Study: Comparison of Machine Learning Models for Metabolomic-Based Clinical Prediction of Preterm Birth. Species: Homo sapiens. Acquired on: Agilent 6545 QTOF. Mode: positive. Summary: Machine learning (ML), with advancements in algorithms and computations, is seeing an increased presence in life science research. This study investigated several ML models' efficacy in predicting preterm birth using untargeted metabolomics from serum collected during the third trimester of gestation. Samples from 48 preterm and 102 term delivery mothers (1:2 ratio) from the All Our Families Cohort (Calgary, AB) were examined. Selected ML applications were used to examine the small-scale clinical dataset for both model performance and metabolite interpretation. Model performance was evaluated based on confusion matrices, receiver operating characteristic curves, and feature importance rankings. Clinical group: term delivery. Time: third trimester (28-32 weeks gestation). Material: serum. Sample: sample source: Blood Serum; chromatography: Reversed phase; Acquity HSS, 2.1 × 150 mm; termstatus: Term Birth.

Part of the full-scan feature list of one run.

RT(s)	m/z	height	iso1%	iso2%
208	117.057	8.1e2	-	-
208	91.054	7.0e2	-	-
208	406.194	6.9e2	-	-
208	115.054	5.9e2	-	-
208	335.091	5.7e2	-	-
208	531.277	5.2e2	-	-
208	275.109	2.6e3	-	-
208	130.065	2.3e3	-	-
208	143.072	1.8e3	-	-
208	302.147	1.3e3	-	-
208	160.076	1.0e3	-	-
208	270.095	8.6e2	-	-
208	289.049	7.7e2	-	-
208	635.323	7.0e2	-	-
208	142.065	1.2e3	-	-
208	308.147	5.4e2	-	-
209	256.116	1.0e3	-	-
209	97.065	6.0e2	-	-
209	301.125	3.0e3	12	-
209	431.226	2.5e3	-	-
209	217.068	1.6e3	-	-
209	238.107	1.1e3	-	-
209	515.283	2.2e3	25	-
210	235.106	2.3e3	-	-
210	197.128	9.6e2	-	-
210	305.152	3.9e3	11	-
210	136.074	1.8e3	-	-
210	464.235	1.7e3	23	-
210	200.090	1.6e3	-	-
210	237.110	1.3e3	-	-
210	321.150	8.0e2	-	-
210	297.093	7.1e2	-	-
211	172.053	1.2e3	-	-
211	193.084	2.2e3	-	-
211	289.125	1.8e3	-	-
211	127.039	5.9e2	-	-
211	185.115	2.7e3	10	-
211	269.099	1.2e3	-	-
211	240.122	7.1e2	-	-
212	236.128	3.9e3	16	-
